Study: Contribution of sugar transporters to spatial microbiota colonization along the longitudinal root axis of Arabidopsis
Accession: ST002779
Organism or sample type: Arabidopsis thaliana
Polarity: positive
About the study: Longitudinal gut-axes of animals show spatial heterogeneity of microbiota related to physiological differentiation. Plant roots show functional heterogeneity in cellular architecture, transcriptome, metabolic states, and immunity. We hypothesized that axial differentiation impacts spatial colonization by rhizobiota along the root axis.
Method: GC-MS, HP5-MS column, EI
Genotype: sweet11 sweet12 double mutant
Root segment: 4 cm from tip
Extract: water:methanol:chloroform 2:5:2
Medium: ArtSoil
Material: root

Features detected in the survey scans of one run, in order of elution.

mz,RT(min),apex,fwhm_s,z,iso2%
189.0,13.52,7.8e3,2,-,-
306.1,13.52,2.2e3,2,-,-
322.1,13.52,2.1e3,2,1,14
421.1,13.52,1.5e3,2,-,-
266.0,13.53,2.2e3,1,-,-
225.0,13.53,1.6e3,2,-,-
315.1,13.53,8.8e3,2,1,16
101.0,13.53,7.6e3,4,-,-
445.1,13.53,6.4e3,2,1,22
370.1,13.53,5.9e3,2,1,15
211.0,13.53,5.5e3,2,-,-
256.0,13.53,4.4e3,1,-,-
387.1,13.53,3.8e3,2,1,-
373.1,13.53,2.8e3,1,1,18
241.0,13.53,2.2e3,2,-,-
285.0,13.53,1.9e3,2,1,18
314.0,13.53,1.7e3,2,-,-
389.1,13.53,1.6e3,2,1,-
329.0,13.53,1.3e3,2,-,-
328.0,13.53,2.5e3,2,-,-
86.9,13.54,1.6e3,5,-,-
70.0,13.55,1.7e3,3,-,-
116.0,13.56,7.9e3,2,-,-
188.0,13.56,6.3e3,1,-,-
173.1,13.56,3.6e3,2,-,-
144.0,13.56,2.9e3,2,-,-
102.0,13.56,2.5e3,5,-,-
213.0,13.56,2.2e3,2,-,-
174.0,13.56,1.8e3,2,-,-
114.1,13.56,1.1e4,2,-,-
204.1,13.56,8.4e3,2,-,-
301.1,13.56,7.9e3,2,-,-
273.1,13.56,7.2e3,2,1,14
115.0,13.56,7.1e3,2,-,-
142.1,13.56,6.7e3,2,-,-
132.0,13.56,6.1e3,2,-,-
72.1,13.56,6.0e3,2,-,-
146.1,13.56,5.7e3,3,-,-
216.1,13.56,5.2e3,1,-,-
84.0,13.56,4.4e3,2,-,-
83.1,13.56,4.4e3,2,-,-
228.1,13.56,4.3e3,2,-,-
244.1,13.56,4.2e3,2,-,-
154.1,13.56,3.8e3,2,-,-
272.1,13.56,3.6e3,2,-,-
140.0,13.56,3.5e3,2,-,-
302.1,13.56,3.4e3,1,-,-
112.0,13.56,3.4e3,2,-,-
172.0,13.56,3.3e3,2,-,-
86.0,13.56,2.8e3,2,-,-
61.0,13.56,2.4e3,4,-,-
85.0,13.56,2.1e3,3,-,-
202.1,13.56,2.0e3,1,-,-
303.1,13.56,2.0e3,2,-,-
98.0,13.56,1.8e3,2,-,-
183.0,13.56,1.6e3,2,-,-
214.0,13.56,1.6e3,2,-,-
200.0,13.56,1.4e3,2,-,-
129.0,13.56,9.7e3,2,-,-
230.1,13.56,8.9e3,2,-,-
130.0,13.56,8.0e3,3,-,-
362.2,13.56,7.4e3,2,1,15
344.1,13.56,5.0e3,2,-,-
113.0,13.56,3.9e3,3,-,-
291.1,13.56,3.6e3,2,-,-
258.0,13.56,3.6e3,2,-,-
105.0,13.56,1.9e3,6,-,-
141.0,13.56,1.7e3,3,-,-
119.0,13.56,1.7e3,6,-,-
167.0,13.56,1.7e3,2,-,-
118.0,13.56,1.6e3,3,-,-
153.0,13.56,1.4e3,3,-,-
90.0,13.56,1.3e3,2,-,-
231.1,13.57,3.6e3,2,-,-
135.0,13.57,2.0e3,5,-,-
81.0,13.57,1.8e3,2,-,-
346.0,13.57,1.5e3,3,-,-
257.1,13.57,1.0e4,2,-,-
243.1,13.57,4.4e3,2,-,-
234.1,13.57,2.3e3,2,-,-
318.1,13.57,2.2e3,2,-,-
215.0,13.57,2.0e3,2,-,-
89.0,13.57,2.0e3,6,-,-
163.0,13.57,1.9e3,2,-,-
169.0,13.57,4.8e3,1,-,-
143.0,13.57,3.9e3,2,-,-
345.1,13.57,2.9e3,2,-,-
319.1,13.57,1.9e3,2,-,-
170.0,13.57,1.5e3,2,-,-
435.1,13.57,1.4e3,1,1,-
233.1,13.58,6.3e3,2,-,-
317.1,13.58,1.8e3,2,-,-
255.0,13.58,1.7e3,2,-,-
177.0,13.58,1.3e3,2,-,-
271.0,13.58,1.3e3,2,-,-
331.1,13.58,2.8e3,2,-,-
254.0,13.58,1.4e3,2,-,-
253.0,13.59,4.0e3,2,-,-
292.1,13.62,1.0e4,2,1,17
307.1,13.62,2.4e3,2,1,-
277.0,13.62,1.6e3,2,-,-
333.1,13.63,2.1e3,2,-,-
113.0,13.65,1.9e3,2,-,-
71.1,13.66,6.0e3,2,-,-
85.1,13.66,5.1e3,2,-,-
141.1,13.66,1.3e3,2,-,-
99.1,13.66,2.8e3,2,-,-
111.0,13.68,1.4e3,3,-,-
183.0,13.68,1.4e3,3,-,-
152.0,13.68,2.7e3,4,-,-
199.0,13.68,1.3e3,2,-,-
317.1,13.68,5.7e3,2,1,18
201.1,13.68,4.1e3,2,-,-
251.0,13.68,2.1e3,2,-,-
104.0,13.68,1.4e3,3,-,-
295.1,13.69,9.8e3,1,1,15
221.0,13.69,3.5e3,2,-,-
204.0,13.69,3.4e3,2,-,-
139.9,13.69,1.4e3,2,-,-
247.1,13.69,3.8e3,2,1,20
97.0,13.69,1.9e3,5,-,-
188.1,13.69,3.4e3,2,-,-
257.1,13.69,3.1e3,3,-,-
220.0,13.69,1.4e3,2,-,-
172.0,13.70,1.4e3,2,-,-
299.0,13.70,4.2e3,2,1,27
174.0,13.74,2.0e3,4,-,-
307.1,13.74,2.5e3,2,1,16
205.0,13.74,2.5e3,3,-,-
189.0,13.74,2.3e3,2,-,-
276.0,13.74,1.4e3,2,-,-
305.1,13.75,2.4e3,2,1,-
333.1,13.75,2.0e3,2,1,-
277.1,13.75,1.7e3,2,-,-
204.0,13.79,2.3e3,2,-,-
91.0,13.82,4.3e3,2,-,-
93.0,13.82,3.6e3,2,-,-
65.0,13.82,2.4e3,3,-,-
121.0,13.82,1.0e4,2,1,-
120.0,13.82,9.7e3,2,-,-
94.0,13.82,2.5e3,2,-,-
119.0,13.83,2.0e3,3,-,-
186.0,13.84,1.3e3,2,-,-
244.1,13.84,6.3e3,2,1,17
258.1,13.84,3.9e3,2,1,12
172.0,13.84,2.3e3,2,-,-
218.0,13.84,1.8e3,2,-,-
82.0,13.84,1.3e3,3,-,-
128.0,13.85,7.0e3,2,-,-
129.0,13.85,2.6e3,3,-,-
156.0,13.85,1.6e3,2,-,-
219.0,13.85,1.4e3,2,-,-
392.1,13.85,1.8e3,4,-,-
204.1,13.87,9.9e3,2,1,10
355.0,13.89,1.9e3,2,1,-
429.1,13.89,2.7e3,2,1,26
221.1,13.89,2.0e3,3,-,-
118.0,13.91,4.5e3,2,-,-
224.1,13.91,2.4e3,2,-,-
209.0,13.91,1.6e3,3,-,-
246.0,13.92,1.3e3,2,-,-
299.0,13.93,2.5e3,2,1,-
357.1,13.93,2.2e3,2,1,15
227.0,13.93,1.3e3,2,-,-
199.1,13.95,2.8e3,3,-,-
217.1,13.97,6.6e3,4,-,-
142.1,13.97,4.2e3,3,-,-
174.0,13.97,2.6e3,2,-,-
189.0,13.97,2.0e3,5,-,-
218.0,13.98,2.2e3,4,-,-
157.1,13.99,3.7e3,2,-,-
256.1,13.99,2.7e3,2,-,-
117.0,14.00,5.4e3,3,-,-
292.1,14.00,2.8e3,2,-,-
67.0,14.00,3.7e3,2,-,-
222.0,14.00,1.5e3,3,-,-
163.0,14.00,1.4e3,2,-,-
99.0,14.00,1.3e3,3,-,-
333.1,14.01,3.8e3,2,1,20
143.0,14.01,2.7e3,3,-,-
245.0,14.01,1.6e3,3,-,-
219.0,14.01,1.6e3,4,-,-
150.0,14.01,1.5e3,3,-,-
171.0,14.01,1.3e3,3,-,-
305.1,14.01,6.5e3,2,1,23
183.0,14.01,5.9e3,2,-,-
129.0,14.01,5.9e3,2,-,-
221.0,14.01,5.4e3,2,-,-
319.1,14.01,2.8e3,2,1,18
285.0,14.01,2.5e3,2,-,-
115.0,14.01,2.2e3,3,-,-
185.0,14.01,2.2e3,2,-,-
301.0,14.01,1.8e3,2,1,-
190.0,14.01,1.7e3,1,-,-
211.0,14.01,9.9e3,2,1,19
465.2,14.01,8.4e3,2,1,24
133.0,14.01,7.0e3,2,-,-
257.0,14.01,6.6e3,2,1,27
231.1,14.01,4.5e3,2,-,-
229.0,14.01,2.4e3,2,-,-
